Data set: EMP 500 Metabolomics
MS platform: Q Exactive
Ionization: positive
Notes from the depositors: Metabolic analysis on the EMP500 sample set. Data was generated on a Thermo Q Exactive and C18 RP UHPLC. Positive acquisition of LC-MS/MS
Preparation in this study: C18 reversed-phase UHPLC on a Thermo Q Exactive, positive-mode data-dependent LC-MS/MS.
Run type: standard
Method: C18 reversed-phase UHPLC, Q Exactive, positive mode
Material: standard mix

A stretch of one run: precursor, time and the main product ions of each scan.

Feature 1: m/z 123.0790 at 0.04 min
79.018 ... 100, 88.023 ... 55, 56.965 ... 24, 70.013 ... 16, 95.049 ... 4, 97.028 ... 3

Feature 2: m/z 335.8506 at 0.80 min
330.846 ... 100, 312.836 ... 84, 295.877 ... 59, 267.882 ... 38, 285.893 ... 26, 318.896 ... 12, 178.159 ... 8, 335.856 ... 7, 70.987 ... 6

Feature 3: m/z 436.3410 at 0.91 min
149.023 ... 100, 390.827 ... 13, 71.086 ... 12, 167.034 ... 10, 355.179 ... 9, 413.838 ... 8, 69.065 ... 7, 79.957 ... 7, 168.860 ... 7

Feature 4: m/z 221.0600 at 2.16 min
221.059 ... 100, 186.090 ... 36, 185.082 ... 13, 108.068 ... 3, 187.093 ... 2

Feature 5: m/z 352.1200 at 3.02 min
352.116 ... 100, 87.044 ... 27, 334.105 ... 15, 278.192 ... 7, 76.076 ... 6, 73.029 ... 5, 80.948 ... 5, 76.977 ... 4

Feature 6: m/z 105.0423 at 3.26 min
64.016 ... 100, 60.958 ... 25, 58.066 ... 23, 81.015 ... 14, 61.040 ... 13, 61.048 ... 11, 105.045 ... 11, 60.045 ... 4, 95.049 ... 3, 90.020 ... 3

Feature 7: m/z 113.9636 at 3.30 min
71.029 ... 100, 80.035 ... 19, 72.937 ... 11, 91.001 ... 7, 90.948 ... 5, 96.081 ... 4, 100.024 ... 3, 62.024 ... 3

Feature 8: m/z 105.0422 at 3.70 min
64.016 ... 100, 61.040 ... 17, 58.066 ... 17, 105.045 ... 16, 60.958 ... 15, 61.048 ... 9, 60.045 ... 5, 81.015 ... 4

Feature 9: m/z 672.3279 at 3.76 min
268.097 ... 100, 314.138 ... 45, 286.107 ... 38, 269.100 ... 8, 315.141 ... 5, 287.110 ... 3

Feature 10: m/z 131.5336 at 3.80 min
87.004 ... 100, 113.964 ... 33, 88.004 ... 22, 97.010 ... 15, 96.009 ... 10, 77.999 ... 9, 89.002 ... 5, 115.964 ... 5, 88.023 ... 4, 99.014 ... 4

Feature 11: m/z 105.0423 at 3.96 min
64.016 ... 100, 58.066 ... 13, 105.045 ... 11, 61.040 ... 11, 60.045 ... 9, 61.048 ... 7, 60.958 ... 4

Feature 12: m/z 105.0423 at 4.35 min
64.016 ... 100, 61.040 ... 13, 58.066 ... 11, 60.045 ... 7, 61.048 ... 7, 105.045 ... 6

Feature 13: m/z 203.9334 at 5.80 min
162.043 ... 100, 162.907 ... 62, 139.026 ... 14, 126.055 ... 6, 121.016 ... 6, 162.102 ... 3

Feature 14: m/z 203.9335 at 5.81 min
162.043 ... 100, 162.907 ... 50, 139.026 ... 18, 113.964 ... 15, 121.016 ... 9, 163.908 ... 8, 163.046 ... 7, 187.098 ... 7, 131.974 ... 7, 163.098 ... 4

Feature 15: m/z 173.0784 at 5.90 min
173.079 ... 100, 130.061 ... 75, 131.081 ... 10, 149.941 ... 8, 131.066 ... 6, 100.112 ... 4, 60.045 ... 4, 128.144 ... 3

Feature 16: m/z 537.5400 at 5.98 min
282.278 ... 100, 281.295 ... 27, 299.305 ... 22, 283.282 ... 10, 133.086 ... 3

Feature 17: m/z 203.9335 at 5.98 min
162.043 ... 100, 162.907 ... 15, 139.027 ... 14, 121.016 ... 8

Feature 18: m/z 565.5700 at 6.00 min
310.309 ... 100, 282.279 ... 100, 281.296 ... 31, 309.327 ... 31, 299.306 ... 23, 327.338 ... 23, 311.295 ... 22, 373.107 ... 6, 310.339 ... 6, 283.282 ... 5, 539.810 ... 5, 62.081 ... 5, 100.925 ... 4

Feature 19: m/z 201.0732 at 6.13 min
201.074 ... 100, 128.143 ... 21, 160.148 ... 3

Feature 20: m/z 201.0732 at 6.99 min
201.074 ... 100, 128.144 ... 3, 54.980 ... 2

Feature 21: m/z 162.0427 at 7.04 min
162.043 ... 100, 139.027 ... 82, 121.016 ... 81, 122.071 ... 11, 80.948 ... 7, 122.084 ... 7, 135.092 ... 4, 122.000 ... 4, 121.076 ... 3, 90.976 ... 3, 145.076 ... 3, 140.082 ... 3

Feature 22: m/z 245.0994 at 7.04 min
245.099 ... 100, 162.907 ... 23, 204.075 ... 2, 104.973 ... 2

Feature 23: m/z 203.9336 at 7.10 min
162.043 ... 100, 139.027 ... 17, 162.907 ... 16, 90.977 ... 11, 162.998 ... 9, 162.103 ... 4, 187.098 ... 4, 121.016 ... 3

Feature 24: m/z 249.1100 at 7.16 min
162.043 ... 100, 124.087 ... 45, 207.125 ... 7, 190.097 ... 6

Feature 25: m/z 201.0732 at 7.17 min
201.073 ... 100, 90.977 ... 16, 132.988 ... 2, 100.075 ... 2, 71.959 ... 1, 147.973 ... 1

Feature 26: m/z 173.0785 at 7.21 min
173.079 ... 100, 130.061 ... 56, 131.081 ... 18, 90.977 ... 10, 131.065 ... 6, 72.045 ... 2, 60.045 ... 2, 114.091 ... 2, 114.055 ... 2, 113.071 ... 2, 89.071 ... 2, 59.061 ... 2

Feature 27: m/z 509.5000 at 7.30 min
254.247 ... 100, 282.279 ... 92, 281.295 ... 31, 253.265 ... 28, 299.306 ... 17, 271.276 ... 17, 509.503 ... 9, 283.284 ... 8, 90.977 ... 6, 89.060 ... 6, 158.966 ... 5, 170.032 ... 4, 83.050 ... 4, 64.978 ... 4, 93.926 ... 4

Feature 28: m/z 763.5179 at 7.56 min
101.071 ... 100, 59.061 ... 34, 60.045 ... 11

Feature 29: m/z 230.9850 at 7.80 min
162.998 ... 100, 90.977 ... 47, 149.071 ... 37, 184.889 ... 26, 190.097 ... 23, 148.993 ... 23, 189.114 ... 21, 104.008 ... 20, 148.087 ... 20, 87.977 ... 14, 135.003 ... 4, 121.973 ... 4, 107.060 ... 3, 165.963 ... 3, 190.113 ... 3

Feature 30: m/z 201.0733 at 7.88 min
201.073 ... 100, 90.977 ... 38, 91.980 ... 2, 132.987 ... 2, 101.060 ... 2, 182.040 ... 1, 62.919 ... 1, 113.081 ... 1

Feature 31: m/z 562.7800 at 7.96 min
90.977 ... 100, 158.964 ... 56, 226.952 ... 24, 222.979 ... 5, 353.807 ... 4, 268.010 ... 4, 300.297 ... 4, 79.092 ... 3, 97.915 ... 3, 76.027 ... 3

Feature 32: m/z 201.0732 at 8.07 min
201.074 ... 100, 90.977 ... 35, 160.086 ... 1, 159.114 ... 1, 113.879 ... 1

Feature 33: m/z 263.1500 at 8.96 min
87.044 ... 100, 84.960 ... 24, 240.909 ... 22, 222.899 ... 12, 234.990 ... 11, 237.908 ... 5, 73.029 ... 4, 102.971 ... 4, 89.060 ... 3, 159.842 ... 3, 239.903 ... 3
